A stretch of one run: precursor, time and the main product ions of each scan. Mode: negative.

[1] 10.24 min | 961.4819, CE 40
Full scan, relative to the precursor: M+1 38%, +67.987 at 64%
strong (>30%): 267.233 435.251
medium (5-30%): 78.958 110.984 167.010 217.813 503.240 893.494
weak (<5%): 268.237

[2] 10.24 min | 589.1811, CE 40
strong (>30%): 112.984 115.919 130.943 248.960
medium (5-30%): 100.932 180.972 217.821 316.947
weak (<5%): 217.783 384.936

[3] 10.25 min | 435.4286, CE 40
strong (>30%): 267.233
medium (5-30%): 78.958 110.984 167.011 268.236

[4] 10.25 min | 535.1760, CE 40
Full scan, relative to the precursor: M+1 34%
strong (>30%): 78.958 193.907 535.176
medium (5-30%): 115.920 152.995 178.883 179.891 194.914 196.894 267.232

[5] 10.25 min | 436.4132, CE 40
strong (>30%): 268.236
medium (5-30%): 78.958 110.984 167.010 267.233

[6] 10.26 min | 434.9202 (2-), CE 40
strong (>30%): 267.233
medium (5-30%): 78.958 110.984 167.010

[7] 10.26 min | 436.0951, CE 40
strong (>30%): 267.233 268.236
medium (5-30%): 78.958 110.984 167.010
weak (<5%): 185.021

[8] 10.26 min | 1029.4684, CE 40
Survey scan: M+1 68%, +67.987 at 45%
strong (>30%): 267.233 435.251
medium (5-30%): 78.958 110.984 167.010 503.238 893.490
weak (<5%): 268.236

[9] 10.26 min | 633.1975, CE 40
strong (>30%): 227.201 255.232
medium (5-30%): 78.958 110.984 167.011 519.207
weak (<5%): 224.849 423.252

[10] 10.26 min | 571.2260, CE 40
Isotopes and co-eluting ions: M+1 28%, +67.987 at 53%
strong (>30%): 267.233 435.251
medium (5-30%): 78.958 110.984 167.011 503.238
weak (<5%): 112.984

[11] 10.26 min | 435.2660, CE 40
strong (>30%): 267.233
medium (5-30%): 78.958 110.984 167.010
weak (<5%): 268.236

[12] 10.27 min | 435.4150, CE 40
strong (>30%): 267.233
medium (5-30%): 78.958 110.984 167.010 268.236

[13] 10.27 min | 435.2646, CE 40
strong (>30%): 267.234
medium (5-30%): 78.958 110.984 167.010
weak (<5%): 268.236

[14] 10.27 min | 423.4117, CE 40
strong (>30%): 255.233
medium (5-30%): 256.236

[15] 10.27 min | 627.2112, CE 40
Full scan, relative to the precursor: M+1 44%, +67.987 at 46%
strong (>30%): 255.233 423.252
medium (5-30%): 78.958 112.984 460.289 491.239

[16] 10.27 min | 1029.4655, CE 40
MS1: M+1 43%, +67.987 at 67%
strong (>30%): 267.233 435.251
medium (5-30%): 78.958 110.984 167.010 503.238 893.492
weak (<5%): 268.236

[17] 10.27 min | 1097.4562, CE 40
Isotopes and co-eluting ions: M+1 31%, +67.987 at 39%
strong (>30%): 267.233 503.239
medium (5-30%): 78.958 110.984 167.011 435.252 893.495
weak (<5%): 112.984 185.021 224.861

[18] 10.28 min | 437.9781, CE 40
strong (>30%): 267.233 268.236 269.239
medium (5-30%): 78.958 110.984 167.010 169.015 270.242
weak (<5%): 112.988 168.014

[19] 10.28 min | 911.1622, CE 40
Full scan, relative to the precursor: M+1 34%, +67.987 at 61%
strong (>30%): 112.984 248.960 267.233 503.239
medium (5-30%): 78.958 167.011 316.949 378.940 435.253 639.216

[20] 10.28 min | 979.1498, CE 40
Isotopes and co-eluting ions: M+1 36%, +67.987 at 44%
strong (>30%): 112.984 267.232 435.253
medium (5-30%): 78.958 167.010 180.972 248.960 316.948 503.240 639.212

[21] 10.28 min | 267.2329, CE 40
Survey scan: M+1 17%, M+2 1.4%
strong (>30%): 267.233
weak (<5%): 66.807

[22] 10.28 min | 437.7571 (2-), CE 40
strong (>30%): 267.233 268.236 269.239
medium (5-30%): 78.958 110.984 167.010
weak (<5%): 168.014 169.015 218.747 270.242

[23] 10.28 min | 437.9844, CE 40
strong (>30%): 267.233 268.236 269.239
medium (5-30%): 78.958 110.984 167.011 168.014 169.015 270.242
weak (<5%): 217.953

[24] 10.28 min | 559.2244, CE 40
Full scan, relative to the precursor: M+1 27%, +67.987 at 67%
strong (>30%): 255.233 423.252
medium (5-30%): 78.958 112.984 152.995 217.919 217.958 224.857 267.233 491.241

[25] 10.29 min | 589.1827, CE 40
strong (>30%): 112.984 115.919 130.943 248.960
medium (5-30%): 100.932 180.972 316.948
weak (<5%): 248.932 250.941 384.937

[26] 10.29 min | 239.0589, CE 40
strong (>30%): 102.955 223.028
medium (5-30%): 74.990 91.021 220.103 220.129 224.030
weak (<5%): 149.008 190.992 223.003

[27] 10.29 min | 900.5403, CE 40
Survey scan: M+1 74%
strong (>30%): 267.233 464.277
medium (5-30%): 78.958 224.842 224.863 435.254 693.938

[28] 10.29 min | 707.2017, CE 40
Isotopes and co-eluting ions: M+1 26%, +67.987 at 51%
strong (>30%): 112.984 267.233 435.251 503.238
medium (5-30%): 78.958 110.984 167.011 335.221
weak (<5%): 180.972 234.997

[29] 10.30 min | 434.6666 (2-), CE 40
strong (>30%): 267.233
medium (5-30%): 78.958 110.984 167.010

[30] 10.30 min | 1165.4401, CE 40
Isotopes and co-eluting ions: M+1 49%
strong (>30%): 267.233 503.238
medium (5-30%): 112.984 167.011 224.850 267.265 435.250
weak (<5%): 110.984 145.986 893.496

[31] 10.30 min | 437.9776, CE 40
strong (>30%): 267.233 268.236 269.239
medium (5-30%): 78.958 110.984 167.010 168.014 270.242
weak (<5%): 80.962 169.015

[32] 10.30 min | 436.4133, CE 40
strong (>30%): 268.236
medium (5-30%): 78.958 110.984 167.010 267.233

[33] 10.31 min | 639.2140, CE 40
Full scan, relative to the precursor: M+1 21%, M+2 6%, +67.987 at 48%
strong (>30%): 267.233 435.252
medium (5-30%): 78.958 110.984 112.984 167.010 503.238
weak (<5%): 335.221

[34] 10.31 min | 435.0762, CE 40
strong (>30%): 267.233
medium (5-30%): 78.958 110.984 167.010

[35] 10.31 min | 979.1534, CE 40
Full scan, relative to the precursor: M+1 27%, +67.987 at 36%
strong (>30%): 112.984 267.233
medium (5-30%): 78.958 167.011 248.960 316.950 435.253 503.242 639.213 695.481

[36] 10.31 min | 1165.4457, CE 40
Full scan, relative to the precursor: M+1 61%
strong (>30%): 267.233
medium (5-30%): 110.984 112.985 167.010 435.253 503.239
weak (<5%): 224.854 268.238 625.261 893.501

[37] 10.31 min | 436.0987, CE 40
strong (>30%): 267.233 268.236
medium (5-30%): 78.958 110.984 167.010
weak (<5%): 185.021

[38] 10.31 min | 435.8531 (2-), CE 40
strong (>30%): 267.233
medium (5-30%): 78.958 110.984 167.010 268.236

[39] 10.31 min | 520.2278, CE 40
strong (>30%): 61.987 112.984 248.960 267.233
medium (5-30%): 78.958 180.972 218.144 281.249 435.252 520.224

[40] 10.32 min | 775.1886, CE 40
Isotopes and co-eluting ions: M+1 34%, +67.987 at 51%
strong (>30%): 112.984 267.233 503.238
medium (5-30%): 78.958 110.984 167.010 180.972 267.266 435.252 593.209

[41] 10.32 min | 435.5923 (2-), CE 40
strong (>30%): 267.233
medium (5-30%): 78.958 110.984 167.010 268.236

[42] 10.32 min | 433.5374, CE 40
strong (>30%): 267.233
medium (5-30%): 66.923 78.958 110.984 152.995 167.011 224.853 265.218 364.325
weak (<5%): 229.175

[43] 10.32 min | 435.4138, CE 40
strong (>30%): 267.233
medium (5-30%): 78.958 110.984 167.010
weak (<5%): 268.236

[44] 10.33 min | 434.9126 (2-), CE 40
strong (>30%): 267.233
medium (5-30%): 78.958 110.984 167.011

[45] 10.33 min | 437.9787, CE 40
strong (>30%): 267.233 268.236 269.239
medium (5-30%): 78.958 110.984 167.010 169.015 270.242
weak (<5%): 80.962 168.014

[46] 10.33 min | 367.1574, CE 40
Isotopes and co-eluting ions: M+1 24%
strong (>30%): 99.925 116.927 367.158
medium (5-30%): 115.919 218.758
weak (<5%): 100.932 127.041 218.787

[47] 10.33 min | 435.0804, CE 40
strong (>30%): 267.233
medium (5-30%): 78.958 110.984 167.011

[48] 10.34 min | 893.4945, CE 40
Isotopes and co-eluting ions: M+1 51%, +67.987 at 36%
strong (>30%): 267.233 435.251
medium (5-30%): 78.958 110.984 167.010 893.495

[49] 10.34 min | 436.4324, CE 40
strong (>30%): 268.237
medium (5-30%): 78.958 110.984 167.011 267.233
weak (<5%): 269.240

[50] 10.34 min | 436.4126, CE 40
strong (>30%): 268.237
medium (5-30%): 78.958 110.984 167.011 267.233

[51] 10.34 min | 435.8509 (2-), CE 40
strong (>30%): 267.233
medium (5-30%): 78.958 110.984 167.011 268.236

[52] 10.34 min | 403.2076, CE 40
strong (>30%): 267.233
medium (5-30%): 78.958 112.984 115.920 130.943 152.995 198.929 219.084 268.236 335.221

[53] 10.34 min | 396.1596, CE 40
strong (>30%): 99.925 227.201 228.205
medium (5-30%): 78.958 115.920 116.927 219.098 228.228 267.233 370.183

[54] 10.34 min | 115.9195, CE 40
strong (>30%): 115.920
medium (5-30%): 99.925
weak (<5%): 100.925

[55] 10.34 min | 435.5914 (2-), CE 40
strong (>30%): 267.233
medium (5-30%): 78.958 110.984 167.010 268.236

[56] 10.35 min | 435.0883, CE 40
strong (>30%): 267.233
medium (5-30%): 78.958 110.984 167.011

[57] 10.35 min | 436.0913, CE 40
strong (>30%): 267.233 268.236
medium (5-30%): 78.958 110.984 167.011

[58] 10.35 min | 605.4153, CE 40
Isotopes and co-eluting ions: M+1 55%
strong (>30%): 227.201
medium (5-30%): 78.958 110.984 112.985 152.994 167.012 217.746 217.788 224.851 605.422

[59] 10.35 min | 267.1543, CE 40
strong (>30%): 217.759

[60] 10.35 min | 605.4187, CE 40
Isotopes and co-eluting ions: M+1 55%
strong (>30%): 217.745 227.201
medium (5-30%): 78.958 112.984 152.995 217.777 218.763 248.960 329.371 605.413

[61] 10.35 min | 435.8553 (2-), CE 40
strong (>30%): 267.233
medium (5-30%): 78.958 110.984 167.011 268.237

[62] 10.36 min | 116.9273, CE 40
strong (>30%): 116.928
medium (5-30%): 99.925
weak (<5%): 100.925

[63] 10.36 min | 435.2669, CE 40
strong (>30%): 267.233
medium (5-30%): 78.958 110.984 167.010

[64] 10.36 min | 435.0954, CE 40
strong (>30%): 267.233
medium (5-30%): 78.958 110.984 167.010
weak (<5%): 268.236

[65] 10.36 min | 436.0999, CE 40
strong (>30%): 267.233 268.236
medium (5-30%): 78.958 110.984 167.010
weak (<5%): 185.021

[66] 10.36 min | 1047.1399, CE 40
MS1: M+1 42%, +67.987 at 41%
strong (>30%): 78.958 112.984 248.961 267.232 639.219
medium (5-30%): 115.919 130.942 167.011 316.949 435.251

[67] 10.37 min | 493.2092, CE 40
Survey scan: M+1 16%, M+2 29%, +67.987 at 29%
strong (>30%): 267.233 435.251 493.212
medium (5-30%): 78.958 110.984 152.995 167.011 268.236 295.265 296.268

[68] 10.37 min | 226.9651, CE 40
strong (>30%): 130.982 158.978
medium (5-30%): 92.995 102.987 138.904 142.991 162.997 221.844 224.831 224.855

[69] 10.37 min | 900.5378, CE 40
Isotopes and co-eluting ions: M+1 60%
strong (>30%): 218.746 267.233 464.278
medium (5-30%): 63.054 78.958 102.955 218.771 428.461 435.252 449.241

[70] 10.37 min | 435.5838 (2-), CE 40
strong (>30%): 267.233
medium (5-30%): 78.958 110.984 167.010 268.236

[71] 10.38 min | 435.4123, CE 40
strong (>30%): 267.233
medium (5-30%): 78.958 110.984 167.011
weak (<5%): 268.236

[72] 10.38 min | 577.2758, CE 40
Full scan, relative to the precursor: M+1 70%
strong (>30%): 152.995 281.249 509.287
medium (5-30%): 78.958 174.956 217.827 217.870 404.988 515.720 569.900

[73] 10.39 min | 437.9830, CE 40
strong (>30%): 267.233 268.236 269.239
medium (5-30%): 78.958 110.984 167.011 169.015 270.242
weak (<5%): 80.962 168.014

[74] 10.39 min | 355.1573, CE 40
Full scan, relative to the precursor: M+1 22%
strong (>30%): 99.925 116.927 355.158
medium (5-30%): 100.932 115.919
weak (<5%): 190.993 314.986 334.993

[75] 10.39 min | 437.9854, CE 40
strong (>30%): 267.233 268.236 269.239
medium (5-30%): 78.958 110.984 167.010 169.015 270.242
weak (<5%): 112.988 168.014

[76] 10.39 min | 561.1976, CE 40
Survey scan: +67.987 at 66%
strong (>30%): 217.939 267.233 493.208
medium (5-30%): 78.958 102.956 110.984 152.995 217.902 218.749 435.251

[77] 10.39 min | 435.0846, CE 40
strong (>30%): 267.233
medium (5-30%): 78.958 110.984 167.011

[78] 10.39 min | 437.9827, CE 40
strong (>30%): 267.233 268.236 269.239
medium (5-30%): 78.958 110.984 167.011 169.015 217.815 270.242
weak (<5%): 168.014

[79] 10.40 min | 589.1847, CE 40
strong (>30%): 112.984 115.919 130.943 248.960
medium (5-30%): 100.932 180.972 316.947
weak (<5%): 385.191

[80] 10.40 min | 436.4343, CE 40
strong (>30%): 268.237
medium (5-30%): 78.958 110.984 167.011 267.233
weak (<5%): 269.240

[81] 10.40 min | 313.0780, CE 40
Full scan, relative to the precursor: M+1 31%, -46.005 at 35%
strong (>30%): 91.021 217.872
medium (5-30%): 74.990 93.000 146.905 178.993 244.049 252.989 267.234 272.996

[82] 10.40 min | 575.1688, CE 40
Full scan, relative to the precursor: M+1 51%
strong (>30%): 116.927
medium (5-30%): 78.958 217.847 217.887 224.855
weak (<5%): 83.105 99.925 217.922 217.963 465.057

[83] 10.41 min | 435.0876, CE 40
strong (>30%): 267.233
medium (5-30%): 78.958 110.984 167.010

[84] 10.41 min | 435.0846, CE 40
strong (>30%): 267.233
medium (5-30%): 78.958 110.984 167.010

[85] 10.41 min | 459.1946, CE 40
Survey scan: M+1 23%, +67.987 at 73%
strong (>30%): 112.984 255.232 323.220
medium (5-30%): 180.971 219.127 219.152 391.207
weak (<5%): 324.220

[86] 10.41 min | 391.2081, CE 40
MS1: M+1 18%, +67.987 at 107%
strong (>30%): 112.984 255.232 323.220
medium (5-30%): 218.089 218.115 266.987
weak (<5%): 61.024 256.238 339.776 361.803

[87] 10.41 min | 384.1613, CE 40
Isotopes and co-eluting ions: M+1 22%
strong (>30%): 99.924 112.984
medium (5-30%): 115.919 116.927 180.971 217.775 217.801 248.960 255.232 358.181

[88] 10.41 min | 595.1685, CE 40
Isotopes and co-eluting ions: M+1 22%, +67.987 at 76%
strong (>30%): 112.984 255.233 323.218
medium (5-30%): 78.958 99.925 180.972 248.959 372.401 391.211 440.481

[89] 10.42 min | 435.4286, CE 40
strong (>30%): 267.233
medium (5-30%): 78.958 110.984 167.011 268.236

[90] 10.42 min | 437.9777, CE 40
strong (>30%): 267.233 268.236 269.239
medium (5-30%): 78.958 110.984 167.010 169.015 217.805 270.242
weak (<5%): 168.014

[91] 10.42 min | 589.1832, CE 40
strong (>30%): 112.984 115.919 130.943 248.960
medium (5-30%): 100.932 180.972 316.947 385.194
weak (<5%): 174.956

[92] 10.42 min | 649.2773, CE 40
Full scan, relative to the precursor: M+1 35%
strong (>30%): 78.958 152.995 171.006 649.275
medium (5-30%): 96.968 104.953 267.234 308.914 344.969 421.238

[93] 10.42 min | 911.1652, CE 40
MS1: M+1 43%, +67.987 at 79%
strong (>30%): 112.984 267.232
medium (5-30%): 167.010 248.960 316.948 435.254 503.240 571.225 593.207 694.872

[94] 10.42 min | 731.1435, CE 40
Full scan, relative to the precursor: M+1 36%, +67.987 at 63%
strong (>30%): 112.984 248.960
medium (5-30%): 255.232 270.240 316.949 323.220 438.138 459.196 477.401 624.819

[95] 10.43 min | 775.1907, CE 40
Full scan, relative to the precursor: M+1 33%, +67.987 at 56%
strong (>30%): 112.984 218.754 267.233 503.238
medium (5-30%): 78.958 110.984 167.011 248.960 435.250 593.207

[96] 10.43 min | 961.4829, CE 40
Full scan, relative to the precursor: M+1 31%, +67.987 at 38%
strong (>30%): 267.233 435.251
medium (5-30%): 78.958 110.984 167.011 218.062 503.237 893.495
weak (<5%): 185.020 268.237

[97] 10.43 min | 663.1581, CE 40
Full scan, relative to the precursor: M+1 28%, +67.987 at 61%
strong (>30%): 112.984 255.233 323.219
medium (5-30%): 78.957 152.995 180.973 248.960 391.209 459.192 503.928

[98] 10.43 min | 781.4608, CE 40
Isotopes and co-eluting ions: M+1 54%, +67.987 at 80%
strong (>30%): 267.233 435.252
medium (5-30%): 78.958 110.984 167.010 255.233 281.251 323.220 503.239 713.476

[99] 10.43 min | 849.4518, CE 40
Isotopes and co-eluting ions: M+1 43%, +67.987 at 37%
strong (>30%): 267.233 435.251
medium (5-30%): 78.958 110.984 112.985 167.010 255.233 323.220 503.240 713.479

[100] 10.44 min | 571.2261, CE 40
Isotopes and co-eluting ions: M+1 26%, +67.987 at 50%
strong (>30%): 267.233 435.251
medium (5-30%): 78.958 110.984 112.984 167.010 503.238
weak (<5%): 217.884 268.236

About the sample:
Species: Edwardsiella tarda
MS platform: Agilent 6470A
Time: 5 h
Material: Bacterial cells
Medium: M9 minimal medium
Strain: ATCC 15947
Treatment: exogenous L-arginine
Sample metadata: sample source: Wild-type
Project: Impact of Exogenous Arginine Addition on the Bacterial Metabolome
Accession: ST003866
